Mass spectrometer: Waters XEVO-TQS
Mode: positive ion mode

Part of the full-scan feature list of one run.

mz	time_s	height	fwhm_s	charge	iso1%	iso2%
87.891	39	4.1e6	7	-	-	-
563.641	39	4.0e6	41	-	-	-
144.856	40	4.0e6	33	-	-	-
144.792	41	4.5e6	21	-	-	-
198.684	41	4.3e6	6	-	-	-
123.990	41	4.2e6	9	-	-	-
85.075	43	4.1e6	18	-	-	-
144.536	44	4.9e6	12	-	-	-
97.236	45	4.9e6	81	-	-	-
118.806	45	4.3e6	9	-	-	-
163.481	46	5.2e6	9	-	-	-
140.951	46	4.0e6	32	-	-	-
181.851	46	3.9e6	18	-	-	-
300.900	47	5.8e6	48	-	-	-
300.964	47	5.3e6	16	-	-	-
300.772	47	5.0e6	11	-	-	-
300.644	47	4.9e6	13	-	-	-
123.606	47	4.6e6	12	-	-	-
115.989	47	4.0e6	13	-	-	-
60.625	48	4.5e6	21	-	-	-
163.545	48	4.3e6	17	-	-	-
198.876	48	4.3e6	18	-	-	-
183.515	49	4.8e6	68	-	-	-
183.451	49	4.7e6	22	-	-	-
143.127	49	4.1e6	28	-	-	-
199.068	49	4.0e6	28	-	-	-
159.321	49	4.0e6	8	-	-	-
200.220	50	4.0e6	35	-	-	-
118.165	51	4.6e6	15	-	-	-
142.679	51	4.2e6	76	-	-	-
179.226	51	4.1e6	13	-	-	-
218.910	52	5.0e6	7	-	-	-
110.485	52	4.2e6	6	-	-	-
118.229	54	4.0e6	23	-	-	-
118.037	55	4.5e6	42	-	-	-
128.150	55	4.5e6	33	-	-	-
178.650	55	4.2e6	58	-	-	-
199.452	55	4.1e6	34	-	-	-
144.664	56	4.2e6	19	-	-	-
192.539	56	4.2e6	36	-	-	-
88.083	57	4.4e6	13	-	-	-
116.373	57	4.2e6	14	-	-	-
142.551	58	4.2e6	30	-	-	-
300.580	58	4.2e6	9	-	-	-
159.257	58	4.1e6	54	-	-	-
563.769	59	5.1e6	83	-	-	-
142.615	60	4.0e6	5	-	-	-
163.481	61	4.9e6	68	-	-	-
98.196	61	4.7e6	9	-	-	-
164.249	61	4.7e6	18	-	-	-
60.561	61	4.5e6	7	-	-	-
101.972	62	5.0e6	40	-	-	-
181.979	63	5.0e6	20	-	-	-
178.586	63	4.7e6	4	-	-	-
61.201	63	4.3e6	4	-	-	-
99.284	63	4.0e6	22	-	-	-
104.020	64	4.4e6	10	-	-	-
123.862	64	4.2e6	35	-	-	-
97.684	64	4.0e6	45	-	-	-
142.807	65	4.8e6	41	-	-	-
123.798	65	4.2e6	13	-	-	-
300.964	65	4.0e6	33	-	-	-
55.824	65	4.0e6	7	-	-	-
563.705	66	4.5e6	76	-	-	-
144.920	66	4.3e6	43	-	-	-
127.766	66	4.2e6	62	-	-	-
143.576	66	4.0e6	9	-	-	-
145.048	67	4.2e6	24	-	-	-
97.620	67	4.2e6	16	-	-	-
121.302	67	4.0e6	17	-	-	-
198.876	68	4.5e6	19	-	-	-
117.589	68	4.4e6	14	-	-	-
180.442	69	4.9e6	39	-	-	-
121.430	71	4.3e6	28	-	-	-
124.054	72	4.8e6	13	-	-	-
199.388	72	4.6e6	21	-	-	-
127.830	72	4.6e6	35	-	-	-
142.999	72	4.5e6	75	-	-	-
183.451	73	4.2e6	10	-	-	-
60.561	73	4.1e6	19	-	-	-
184.283	73	4.0e6	11	-	-	-
192.603	74	4.7e6	79	-	-	-
198.748	74	4.4e6	27	-	-	-
102.100	76	4.5e6	13	-	-	-
124.118	76	4.0e6	5	-	-	-
142.615	77	4.8e6	23	-	-	-
300.708	77	4.1e6	13	-	-	-
179.162	78	5.7e6	39	-	-	-
179.226	78	4.1e6	12	-	-	-
564.217	79	4.5e6	14	-	-	-
116.373	79	4.2e6	15	-	-	-
148.376	80	5.0e6	8	-	-	-
96.276	80	4.3e6	35	-	-	-
61.201	80	4.2e6	9	-	-	-
148.440	82	5.9e6	15	-	-	-
60.945	82	4.8e6	11	-	-	-
282.915	82	4.2e6	20	-	-	-
282.595	82	4.2e6	10	-	-	-
149.272	82	4.0e6	20	-	-	-
149.016	83	1.1e7	6	-	-	-
